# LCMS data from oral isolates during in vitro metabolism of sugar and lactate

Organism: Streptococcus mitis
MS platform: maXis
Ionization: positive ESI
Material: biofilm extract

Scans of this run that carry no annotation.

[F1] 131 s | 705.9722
310.9981 [8]; 333.9532 [8]; 493.3058 [8]; 535.8101 [10]; 537.5298 [11]; 559.9485 [9]; 582.0134 [17]; 599.3632 [12]; 602.0164 [15]; 618.9666 [8]; 619.9672 [8]; 630.8970 [11]; 644.0104 [100]; 645.0128 [17]; 656.5112 [12]; 663.4237 [11]; 666.9551 [9]; 667.5104 [11]; 676.7927 [7]; 685.9642 [8]; 688.0172 [9]; 705.9801 [17]

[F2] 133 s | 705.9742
262.9499 [8]; 352.9348 [8]; 438.9817 [11]; 447.8156 [9]; 455.9809 [10]; 471.2961 [18]; 474.9020 [10]; 518.0076 [12]; 540.8246 [10]; 562.0191 [9]; 582.0057 [13]; 602.0167 [22]; 604.0350 [8]; 622.0103 [15]; 622.0500 [24]; 644.0112 [100]; 645.0142 [13]; 645.9865 [10]; 646.0329 [10]; 646.9998 [8]; 668.0759 [9]; 689.0144 [9]

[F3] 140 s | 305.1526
149.0152 [12]; 163.0705 [8]; 181.1182 [13]; 211.1451 [8]; 217.9693 [6]; 226.9902 [13]; 227.2241 [9]; 229.1452 [7]; 232.9660 [7]; 235.0911 [6]; 237.0267 [12]; 244.1574 [11]; 244.9199 [9]; 246.8610 [10]; 254.1149 [12]; 258.8832 [8]; 259.0914 [9]; 262.1501 [10]; 280.9392 [6]; 302.9364 [9]; 303.1972 [12]; 305.1552 [100]

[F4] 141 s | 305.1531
121.0990 [10]; 175.0102 [10]; 179.8749 [7]; 211.1450 [7]; 214.1022 [11]; 216.2099 [10]; 226.9092 [6]; 230.8656 [9]; 239.0932 [9]; 241.0698 [5]; 247.0361 [8]; 251.0500 [8]; 252.9456 [13]; 256.9973 [6]; 262.9272 [10]; 265.9175 [10]; 272.7963 [9]; 276.9372 [13]; 285.1143 [10]; 303.1650 [11]; 305.1562 [100]

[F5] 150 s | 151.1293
91.0554 [12]; 92.9030 [5]; 94.0672 [7]; 97.0986 [8]; 100.9464 [7]; 106.0657 [7]; 107.0735 [7]; 110.0057 [7]; 110.9717 [7]; 116.9348 [6]; 117.0381 [9]; 119.0186 [8]; 120.0792 [7]; 126.9656 [8]; 132.0020 [6]; 134.0960 [26]; 135.1045 [100]; 136.1058 [16]; 137.1153 [7]; 146.9862 [4]; 151.1317 [47]

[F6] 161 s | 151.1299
104.0493 [8]; 110.0115 [7]; 118.0609 [7]; 119.0774 [12]; 120.0791 [26]; 121.0815 [9]; 132.0034 [23]; 132.0820 [10]; 133.0949 [7]; 134.0939 [15]; 135.1041 [100]; 136.1052 [36]; 136.8894 [7]; 151.1308 [29]

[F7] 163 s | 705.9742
370.0254 [13]; 393.9796 [16]; 401.1981 [9]; 434.8672 [16]; 470.9720 [15]; 508.9159 [10]; 519.9796 [12]; 524.7876 [10]; 525.8550 [9]; 540.0046 [9]; 563.0323 [9]; 593.7727 [8]; 593.8163 [11]; 602.0282 [25]; 604.5631 [12]; 607.8167 [14]; 622.0245 [9]; 644.0047 [100]; 645.0131 [25]; 665.9473 [10]; 685.9613 [10]; 705.9822 [62]

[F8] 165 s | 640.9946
250.9806 [17]; 269.9570 [16]; 286.1738 [12]; 318.0889 [14]; 394.9876 [13]; 406.0039 [13]; 416.0790 [16]; 452.8243 [12]; 480.1729 [13]; 500.4345 [15]; 506.2390 [13]; 519.9796 [15]; 532.1122 [13]; 534.6632 [13]; 538.0150 [12]; 540.0018 [17]; 544.0365 [18]; 578.6378 [14]; 602.0239 [42]; 617.9581 [12]; 622.0159 [18]; 640.9968 [100]

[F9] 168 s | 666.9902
199.1118 [7]; 242.9119 [7]; 295.1891 [7]; 301.0168 [6]; 382.9730 [7]; 412.8336 [9]; 437.9937 [11]; 439.9160 [14]; 456.8778 [8]; 457.8014 [6]; 525.8960 [6]; 553.4632 [7]; 602.0114 [9]; 606.0467 [9]; 608.0031 [14]; 615.9791 [10]; 622.0275 [100]; 622.1247 [7]; 622.5908 [6]; 623.0307 [21]; 627.4968 [8]; 645.5221 [10]

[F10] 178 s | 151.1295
88.9634 [9]; 91.0573 [8]; 110.9739 [11]; 111.0053 [6]; 111.0284 [10]; 117.0553 [8]; 120.0796 [16]; 124.0161 [6]; 127.0038 [9]; 132.0089 [12]; 132.0820 [8]; 134.0960 [34]; 135.1038 [100]; 135.1544 [7]; 136.1071 [17]; 137.1830 [6]; 149.1148 [8]; 151.1278 [10]

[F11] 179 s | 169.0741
107.9712 [4]; 111.0829 [3]; 115.0541 [9]; 115.0742 [5]; 115.9876 [2]; 116.0584 [4]; 126.9903 [3]; 129.0530 [4]; 140.0543 [5]; 141.0560 [8]; 141.1412 [4]; 142.0624 [10]; 143.0629 [4]; 150.0568 [5]; 150.9333 [3]; 152.0797 [5]; 169.0752 [100]

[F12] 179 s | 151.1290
108.0850 [5]; 110.9739 [6]; 116.9305 [12]; 118.0609 [5]; 120.0784 [6]; 122.0998 [8]; 128.0195 [8]; 131.0024 [6]; 132.0039 [8]; 134.0972 [40]; 134.9451 [5]; 135.1040 [100]; 136.1034 [11]; 138.1123 [7]; 146.9935 [5]; 151.1295 [10]

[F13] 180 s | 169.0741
104.0576 [4]; 115.0535 [26]; 116.9326 [4]; 121.1012 [5]; 125.9877 [4]; 128.9852 [4]; 140.0539 [5]; 141.0916 [5]; 142.0659 [12]; 146.0058 [5]; 146.0587 [6]; 147.9990 [3]; 151.0996 [3]; 152.0503 [4]; 163.9841 [5]; 164.9924 [4]; 167.0541 [4]; 169.0749 [100]

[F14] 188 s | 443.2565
131.0001 [12]; 149.0127 [10]; 160.9527 [9]; 163.0247 [10]; 191.9571 [11]; 212.9447 [11]; 219.2168 [10]; 232.0919 [11]; 233.1257 [100]; 234.1258 [45]; 236.0471 [11]; 251.1351 [40]; 262.9207 [12]; 294.1198 [11]; 356.9918 [11]; 379.1812 [10]; 398.9727 [11]; 405.0901 [12]; 409.0735 [13]; 419.1578 [12]; 426.4912 [13]; 431.0739 [16]

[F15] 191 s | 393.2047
141.1412 [15]; 165.9418 [16]; 230.9441 [11]; 237.0572 [15]; 247.9252 [13]; 254.1243 [16]; 257.0802 [12]; 283.3460 [14]; 285.1613 [12]; 289.9366 [12]; 293.9389 [12]; 306.8422 [14]; 307.1665 [12]; 311.1677 [11]; 313.2164 [11]; 329.1803 [11]; 347.1817 [12]; 349.0013 [14]; 351.8363 [14]; 358.0115 [12]; 361.0341 [13]; 393.2079 [100]

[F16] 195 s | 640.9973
258.9153 [29]; 308.9971 [40]; 317.0037 [29]; 324.9800 [27]; 331.9412 [36]; 350.9373 [34]; 357.1272 [38]; 418.7546 [30]; 422.9845 [27]; 430.1819 [34]; 433.6687 [30]; 457.9804 [32]; 458.4746 [36]; 492.3115 [38]; 501.1160 [30]; 506.1809 [33]; 538.8223 [35]; 555.4503 [38]; 602.0162 [42]; 603.0347 [51]; 623.0244 [31]; 640.9985 [100]

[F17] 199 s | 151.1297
113.9412 [7]; 117.0639 [5]; 120.0801 [5]; 128.9760 [6]; 132.0058 [8]; 134.0966 [27]; 135.1034 [100]; 136.0663 [6]; 136.1081 [9]; 147.0996 [5]; 148.1103 [6]; 149.0588 [5]; 151.1286 [27]

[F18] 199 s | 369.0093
101.9487 [94]; 163.0650 [77]; 193.0229 [73]; 252.9328 [68]; 276.9875 [78]; 299.9935 [83]; 324.9690 [76]; 326.0498 [76]; 328.0077 [87]; 330.2065 [72]; 336.0912 [79]; 337.9691 [74]; 337.9984 [73]; 339.0080 [96]; 339.1006 [83]; 341.2384 [90]; 346.0635 [100]; 346.9962 [83]; 348.9858 [74]; 349.0097 [100]; 349.1201 [85]; 363.2307 [69]

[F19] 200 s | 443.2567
117.9593 [4]; 194.9439 [5]; 210.9484 [4]; 233.1254 [100]; 234.1291 [19]; 249.0953 [5]; 251.1351 [14]; 267.0903 [4]; 285.1089 [4]; 313.2058 [4]; 397.3564 [4]; 405.0701 [5]; 423.0826 [4]; 423.1931 [4]

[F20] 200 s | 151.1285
104.9873 [10]; 107.0842 [7]; 110.0094 [6]; 120.0784 [14]; 121.0924 [7]; 122.0711 [9]; 131.9994 [9]; 134.0970 [39]; 135.1044 [100]; 136.1076 [27]; 143.0581 [10]; 151.1298 [29]

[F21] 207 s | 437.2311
140.9993 [11]; 204.1277 [11]; 211.0611 [15]; 224.0045 [13]; 229.0818 [15]; 271.1322 [12]; 310.9136 [13]; 313.2094 [15]; 315.0401 [14]; 316.0122 [17]; 341.2297 [12]; 352.9272 [13]; 359.2477 [12]; 361.1892 [11]; 367.1443 [11]; 385.8019 [13]; 394.2957 [14]; 414.2784 [10]; 418.0316 [12]; 424.0492 [15]; 434.9833 [12]; 437.2346 [100]

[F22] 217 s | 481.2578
198.9714 [9]; 211.1450 [8]; 229.0788 [10]; 256.7740 [13]; 261.1038 [6]; 266.0830 [7]; 272.9474 [7]; 310.9452 [7]; 323.0597 [10]; 377.9305 [9]; 382.9302 [6]; 392.8743 [7]; 422.1784 [8]; 441.2987 [8]; 449.1346 [8]; 455.2203 [7]; 457.1501 [9]; 481.2600 [100]

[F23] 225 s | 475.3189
165.2097 [8]; 192.0260 [11]; 245.1236 [9]; 267.1085 [13]; 301.0893 [21]; 309.0413 [11]; 320.9739 [11]; 340.0395 [13]; 353.8400 [12]; 379.0687 [8]; 393.9835 [10]; 405.0459 [8]; 420.7727 [10]; 425.6900 [11]; 430.0785 [9]; 437.1610 [10]; 452.5404 [11]; 452.5489 [11]; 453.0530 [20]; 472.2468 [8]; 473.0559 [11]; 475.3238 [100]

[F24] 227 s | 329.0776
136.0053 [12]; 149.0540 [12]; 158.9767 [11]; 159.0118 [14]; 169.0030 [11]; 179.0243 [14]; 187.0139 [16]; 213.9506 [11]; 217.0416 [10]; 246.0797 [21]; 249.0753 [13]; 255.0865 [10]; 256.0563 [11]; 267.1094 [18]; 268.1125 [21]; 283.0739 [65]; 284.0739 [13]; 301.0844 [100]; 302.0935 [45]; 319.0963 [50]; 327.1036 [12]; 329.0812 [44]

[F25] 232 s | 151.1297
109.0388 [5]; 110.9759 [6]; 120.0814 [16]; 121.0843 [5]; 122.0623 [5]; 128.9851 [5]; 132.0011 [11]; 134.0959 [28]; 135.1036 [100]; 136.1073 [20]; 136.8451 [4]; 151.1296 [17]

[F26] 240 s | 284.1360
103.0771 [10]; 130.0657 [100]; 131.0704 [16]; 132.0784 [9]; 149.1269 [9]; 159.0922 [17]; 170.0599 [20]; 181.0726 [17]; 182.9548 [10]; 215.2043 [9]; 220.9736 [10]; 239.1177 [11]; 242.0163 [10]; 242.1277 [10]; 244.9087 [11]; 245.0008 [10]; 253.0563 [9]; 256.9526 [11]; 257.0260 [9]; 262.9304 [16]; 263.9446 [10]; 284.1377 [55]

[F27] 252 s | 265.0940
95.0833 [12]; 153.0359 [12]; 174.9838 [12]; 182.9090 [15]; 185.0984 [14]; 191.0234 [12]; 198.1301 [13]; 206.0822 [56]; 207.0877 [14]; 209.1139 [12]; 213.1015 [16]; 218.0397 [15]; 219.0912 [23]; 220.0869 [11]; 233.9815 [14]; 237.0311 [14]; 244.9135 [11]; 246.0860 [10]; 247.0858 [27]; 258.8991 [12]; 263.1997 [11]; 265.0950 [100]

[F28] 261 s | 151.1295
100.9544 [6]; 117.0703 [7]; 119.0706 [7]; 120.0803 [6]; 121.0879 [7]; 127.9901 [4]; 132.0055 [10]; 134.0951 [72]; 135.1024 [100]; 136.0732 [5]; 136.1045 [20]; 148.1093 [8]; 149.1122 [6]; 151.1306 [50]

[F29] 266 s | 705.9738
224.0997 [15]; 301.2101 [16]; 342.1087 [21]; 386.9557 [16]; 395.9135 [17]; 396.1511 [17]; 415.7784 [19]; 416.2208 [14]; 449.9150 [12]; 449.9868 [13]; 458.5509 [15]; 488.0107 [19]; 520.4332 [13]; 540.0148 [14]; 549.9709 [15]; 556.8484 [14]; 602.0085 [21]; 622.0229 [13]; 644.0101 [100]; 645.0170 [44]; 646.0150 [17]; 670.9538 [13]

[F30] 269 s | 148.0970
100.1103 [8]; 104.0127 [5]; 106.0063 [5]; 106.0638 [6]; 107.0776 [15]; 119.0729 [5]; 120.0813 [6]; 122.0975 [4]; 126.9633 [4]; 128.0240 [6]; 134.0962 [37]; 135.0652 [6]; 135.1040 [100]; 141.8608 [5]

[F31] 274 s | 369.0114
223.0018 [80]; 238.0050 [84]; 239.0408 [82]; 239.1332 [70]; 245.9331 [81]; 247.0314 [86]; 247.9284 [77]; 262.0727 [72]; 265.9435 [82]; 267.9791 [80]; 279.9626 [70]; 291.1035 [100]; 291.9259 [80]; 323.1241 [92]; 327.2441 [70]; 327.9898 [82]; 329.1406 [72]; 341.2444 [70]; 349.0038 [77]; 350.0021 [81]; 352.4115 [89]; 353.1030 [78]

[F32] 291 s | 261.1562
103.0561 [12]; 113.0379 [12]; 120.0811 [32]; 129.0702 [14]; 130.8885 [13]; 132.9710 [11]; 153.0630 [13]; 155.0367 [11]; 163.0044 [11]; 164.0682 [10]; 170.0046 [12]; 180.9495 [10]; 188.1432 [13]; 196.0960 [13]; 210.9571 [10]; 212.9360 [13]; 215.9787 [12]; 216.1425 [10]; 222.0133 [11]; 229.1090 [12]; 251.0720 [10]; 261.1573 [100]

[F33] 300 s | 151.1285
120.0798 [12]; 122.0601 [4]; 132.0027 [5]; 134.0948 [37]; 135.1039 [100]; 136.1081 [16]; 151.1301 [16]

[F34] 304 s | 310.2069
161.1169 [6]; 164.9770 [8]; 174.8970 [7]; 184.9279 [7]; 192.0178 [8]; 192.9732 [8]; 198.9293 [5]; 205.1641 [8]; 238.1586 [5]; 246.9955 [5]; 250.1768 [100]; 251.1773 [28]; 258.8704 [6]; 266.9375 [5]; 284.1573 [5]; 290.2146 [6]; 291.1138 [5]; 291.9939 [4]; 305.0009 [9]; 307.0027 [9]; 310.2110 [18]

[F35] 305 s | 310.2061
146.9959 [6]; 169.9138 [9]; 170.0565 [9]; 185.9606 [9]; 197.0866 [7]; 203.0289 [6]; 211.0872 [7]; 214.1313 [5]; 218.9370 [8]; 250.1763 [100]; 251.1478 [8]; 251.1832 [23]; 252.1833 [7]; 254.1371 [5]; 263.8704 [6]; 303.0438 [6]; 310.2102 [11]

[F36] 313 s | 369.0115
103.0064 [58]; 143.0055 [48]; 159.9670 [54]; 229.0577 [44]; 248.9887 [50]; 250.9837 [58]; 274.9238 [65]; 280.9358 [50]; 291.1579 [50]; 292.9741 [49]; 316.9150 [50]; 324.9548 [50]; 326.8338 [46]; 328.9982 [44]; 331.0678 [58]; 337.9912 [50]; 339.2107 [48]; 350.0058 [49]; 358.0040 [100]; 360.0177 [66]; 363.2232 [56]; 369.0114 [64]

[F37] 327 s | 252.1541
100.9885 [6]; 121.0684 [7]; 124.0338 [12]; 158.9266 [9]; 187.0205 [8]; 187.9416 [9]; 191.1776 [9]; 191.9820 [9]; 193.0839 [8]; 199.8680 [4]; 202.9693 [4]; 209.1112 [8]; 210.9456 [7]; 211.1508 [8]; 224.9498 [10]; 228.0198 [5]; 228.9283 [4]; 239.9495 [7]; 249.0453 [6]; 252.1566 [100]

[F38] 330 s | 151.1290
96.0835 [4]; 106.0661 [5]; 120.0796 [6]; 132.0062 [5]; 134.0970 [32]; 135.1047 [100]; 136.1061 [17]; 151.1299 [12]

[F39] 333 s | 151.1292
91.0497 [5]; 98.9726 [5]; 105.0709 [5]; 106.0668 [5]; 107.0714 [5]; 108.0808 [5]; 109.1095 [5]; 117.0712 [6]; 118.0631 [5]; 120.0795 [11]; 122.0944 [5]; 132.0043 [5]; 134.0953 [39]; 135.1034 [100]; 136.1071 [24]; 148.1128 [4]; 149.1160 [5]; 151.1317 [18]

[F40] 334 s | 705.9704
152.9498 [11]; 184.0736 [15]; 248.8569 [14]; 365.0804 [10]; 374.1484 [13]; 395.1301 [14]; 399.9832 [11]; 414.8539 [13]; 458.9008 [14]; 478.0689 [12]; 513.8530 [11]; 514.9409 [13]; 602.0505 [14]; 617.3333 [12]; 622.0343 [11]; 623.9971 [11]; 644.0042 [100]; 644.6528 [12]; 645.0147 [15]; 658.1181 [11]; 685.9823 [12]; 688.9567 [12]

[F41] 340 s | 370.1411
101.9508 [74]; 105.0710 [60]; 123.0605 [57]; 249.0140 [71]; 269.9338 [67]; 271.9358 [84]; 283.9763 [72]; 285.0068 [57]; 318.9901 [66]; 325.1200 [60]; 327.9881 [73]; 328.9967 [73]; 330.0010 [60]; 339.0034 [80]; 340.0028 [75]; 341.6528 [68]; 358.0065 [100]; 360.0126 [66]

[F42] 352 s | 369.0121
158.9491 [45]; 189.0290 [37]; 193.1391 [46]; 201.0853 [43]; 240.9925 [40]; 287.9845 [42]; 296.0685 [58]; 305.0877 [42]; 306.9712 [38]; 311.9496 [47]; 321.2129 [42]; 329.1225 [45]; 332.8954 [39]; 339.0048 [59]; 340.1056 [52]; 341.2333 [43]; 349.0020 [100]; 349.0309 [64]; 352.0080 [56]; 355.9433 [39]; 359.0214 [43]; 367.3655 [46]

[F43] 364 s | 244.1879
110.1013 [7]; 114.0911 [7]; 121.1025 [5]; 173.1309 [6]; 180.1725 [12]; 181.1559 [5]; 198.1851 [17]; 208.1703 [27]; 209.1525 [5]; 209.1757 [5]; 226.1804 [100]; 227.1829 [16]

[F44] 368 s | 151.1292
108.9890 [4]; 120.0793 [13]; 132.0780 [5]; 134.0957 [33]; 135.1036 [100]; 136.1087 [11]; 137.1084 [4]; 151.1301 [34]

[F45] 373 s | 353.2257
112.0878 [10]; 121.1012 [13]; 147.0827 [11]; 151.0800 [13]; 215.9055 [11]; 220.9677 [11]; 222.8710 [10]; 233.9602 [16]; 256.8441 [11]; 257.1249 [14]; 267.1001 [10]; 285.1209 [10]; 289.1001 [12]; 294.9224 [14]; 305.1016 [13]; 306.9886 [9]; 310.9346 [15]; 314.9376 [12]; 320.9918 [13]; 341.0201 [11]; 347.1854 [10]; 353.2276 [100]

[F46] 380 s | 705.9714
350.9446 [14]; 383.8147 [12]; 404.2013 [10]; 420.9810 [12]; 438.0562 [13]; 457.0011 [12]; 466.2973 [11]; 525.9324 [12]; 534.1018 [10]; 539.0253 [15]; 567.7455 [16]; 572.2118 [11]; 582.9063 [12]; 584.0216 [14]; 602.0143 [12]; 615.2087 [13]; 641.9218 [12]; 644.0106 [100]; 663.4743 [13]; 667.0316 [11]; 672.8835 [10]; 705.9775 [13]

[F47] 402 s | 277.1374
51.9792 [8]; 97.9909 [8]; 116.0368 [8]; 133.0856 [6]; 140.9142 [6]; 151.1484 [8]; 167.9606 [6]; 172.0267 [9]; 173.0488 [7]; 173.1012 [6]; 179.0375 [9]; 189.1301 [7]; 201.0456 [9]; 230.9591 [5]; 233.0902 [6]; 235.9674 [6]; 236.0958 [8]; 244.9850 [8]; 252.0598 [8]; 273.9213 [5]; 275.1579 [6]; 277.1413 [100]

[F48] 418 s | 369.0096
129.0574 [82]; 246.9140 [77]; 246.9359 [85]; 267.1032 [78]; 267.9235 [86]; 294.9155 [99]; 298.8900 [88]; 303.1128 [79]; 307.0723 [75]; 322.9916 [97]; 329.7762 [96]; 329.9931 [82]; 334.2802 [78]; 335.1723 [82]; 336.9601 [97]; 338.9918 [82]; 339.6762 [97]; 339.9881 [79]; 341.2075 [85]; 346.7775 [86]; 347.9942 [100]; 349.0029 [84]

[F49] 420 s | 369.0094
135.1161 [56]; 149.0126 [53]; 187.9360 [70]; 218.9104 [69]; 233.9693 [61]; 246.9234 [58]; 253.8419 [58]; 282.9005 [57]; 294.1163 [66]; 298.9554 [58]; 304.9416 [63]; 309.1123 [70]; 312.1078 [77]; 320.9525 [54]; 322.9057 [69]; 323.0953 [55]; 327.1107 [63]; 329.9858 [58]; 331.1800 [56]; 358.0038 [100]; 360.0062 [59]; 361.0113 [68]

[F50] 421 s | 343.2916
96.0834 [8]; 123.1112 [11]; 158.9315 [9]; 163.0729 [17]; 170.9426 [8]; 181.0752 [9]; 184.1789 [11]; 184.9522 [8]; 185.0740 [10]; 209.0794 [8]; 213.2003 [10]; 233.9998 [8]; 240.2323 [100]; 241.2325 [7]; 262.8335 [9]; 263.1530 [8]; 271.8535 [9]; 295.1035 [9]; 302.9639 [8]; 313.2057 [10]; 323.2206 [8]; 329.9534 [11]

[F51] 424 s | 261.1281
92.0551 [9]; 134.9080 [7]; 143.0866 [12]; 144.0811 [11]; 163.0627 [8]; 167.0411 [4]; 172.9128 [10]; 175.0312 [10]; 186.0907 [8]; 194.0223 [9]; 194.9549 [8]; 200.1015 [9]; 215.0962 [9]; 233.9541 [6]; 236.1387 [13]; 241.1531 [9]; 244.9135 [7]; 259.0944 [10]; 261.1300 [100]

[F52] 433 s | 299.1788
112.0772 [8]; 158.9265 [11]; 165.0919 [8]; 169.0146 [7]; 173.1536 [8]; 185.0686 [8]; 204.9246 [10]; 206.9266 [7]; 209.1110 [7]; 213.0084 [7]; 214.9143 [10]; 233.9449 [10]; 240.2237 [7]; 242.0564 [9]; 247.2467 [8]; 249.9976 [10]; 255.9453 [8]; 257.2527 [9]; 258.0159 [7]; 271.1222 [9]; 276.8972 [8]; 299.1813 [100]

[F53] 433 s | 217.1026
117.0122 [8]; 128.9850 [8]; 134.9403 [9]; 140.0014 [10]; 150.0128 [12]; 168.9965 [5]; 174.9932 [8]; 184.9170 [10]; 189.1331 [12]; 193.0023 [8]; 203.0599 [9]; 215.1312 [9]; 217.1026 [100]

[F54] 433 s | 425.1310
164.9104 [11]; 198.9994 [9]; 229.0365 [12]; 238.9391 [9]; 272.0027 [12]; 282.1812 [9]; 285.8808 [12]; 295.1900 [13]; 296.2064 [10]; 296.8839 [10]; 313.2008 [16]; 331.2180 [9]; 331.9772 [8]; 341.2269 [9]; 356.9464 [10]; 359.0023 [10]; 363.2154 [11]; 365.9972 [10]; 404.9496 [11]; 406.3004 [9]; 407.1875 [10]; 425.1319 [100]

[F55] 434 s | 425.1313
168.0665 [6]; 180.9895 [8]; 187.9769 [7]; 244.9415 [7]; 259.2034 [7]; 269.0976 [9]; 283.9760 [10]; 286.0020 [9]; 290.9269 [7]; 293.7307 [7]; 311.0890 [9]; 326.9416 [7]; 331.2198 [7]; 341.2296 [6]; 342.7938 [7]; 345.4113 [8]; 369.7419 [13]; 380.9580 [9]; 383.9004 [8]; 386.2514 [7]; 406.2965 [7]; 425.1373 [100]

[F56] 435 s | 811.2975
107.9691 [6]; 135.0074 [6]; 247.9283 [6]; 361.8930 [4]; 404.2692 [4]; 410.1608 [5]; 425.1345 [100]; 426.0267 [5]; 426.1375 [18]; 426.3225 [4]; 427.1388 [21]; 428.1404 [4]; 429.1874 [4]; 442.8259 [4]; 502.8011 [4]; 565.7601 [5]; 569.9003 [5]; 615.0654 [5]; 622.0191 [5]; 644.0234 [4]; 669.2744 [4]; 679.3676 [4]

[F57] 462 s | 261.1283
104.0209 [14]; 131.0820 [11]; 157.9370 [15]; 160.9829 [10]; 203.0741 [15]; 207.9786 [17]; 210.9338 [11]; 215.9581 [13]; 216.0313 [12]; 219.0105 [12]; 221.9390 [13]; 222.1170 [14]; 222.1764 [10]; 224.9795 [12]; 229.0968 [16]; 238.9177 [10]; 242.9025 [13]; 250.1330 [12]; 256.9525 [11]; 259.1686 [49]; 259.2803 [12]; 261.1319 [100]

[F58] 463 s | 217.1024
101.9487 [9]; 112.9914 [9]; 130.9955 [9]; 134.9566 [6]; 139.0048 [9]; 142.0055 [9]; 153.9927 [7]; 155.0317 [10]; 174.9549 [9]; 174.9917 [6]; 193.0755 [9]; 198.9181 [9]; 205.9573 [5]; 211.0148 [11]; 217.1047 [100]

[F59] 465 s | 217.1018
128.0556 [8]; 146.9934 [9]; 148.0473 [10]; 149.0686 [5]; 170.9270 [11]; 177.0089 [7]; 204.0737 [13]; 217.1024 [100]

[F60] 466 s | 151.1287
120.0809 [18]; 121.0844 [4]; 134.0960 [39]; 135.1042 [100]; 136.1061 [11]; 151.1301 [30]

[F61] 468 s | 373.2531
133.0995 [12]; 149.0904 [11]; 152.8907 [11]; 175.0260 [10]; 183.0436 [12]; 185.9442 [10]; 204.9721 [17]; 231.1287 [10]; 240.1622 [14]; 293.9901 [11]; 310.9873 [10]; 311.9583 [13]; 314.9446 [11]; 315.9768 [12]; 327.9916 [12]; 329.9894 [11]; 332.1115 [11]; 338.0140 [11]; 348.9986 [20]; 357.9512 [11]; 358.0040 [11]; 373.2556 [100]

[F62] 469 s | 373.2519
214.9153 [16]; 233.9876 [12]; 270.8798 [12]; 274.9336 [13]; 277.9415 [15]; 285.9414 [18]; 287.0227 [14]; 287.9464 [14]; 292.9161 [13]; 293.9423 [12]; 311.9355 [13]; 317.1276 [13]; 319.0407 [13]; 328.9855 [12]; 329.9807 [17]; 330.8940 [13]; 333.0769 [12]; 337.9948 [13]; 338.9890 [12]; 345.1857 [12]; 358.0076 [15]; 373.2561 [100]

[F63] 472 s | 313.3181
108.0911 [4]; 142.1601 [12]; 143.1602 [4]; 160.0349 [4]; 164.9436 [5]; 165.0229 [4]; 169.0406 [5]; 169.1648 [6]; 172.1693 [10]; 173.1798 [5]; 184.1600 [5]; 186.0636 [5]; 195.1745 [4]; 195.9454 [6]; 198.9040 [4]; 211.9757 [5]; 269.9831 [4]; 271.9618 [4]; 275.1250 [6]; 279.0541 [4]; 310.1279 [7]; 313.3218 [100]
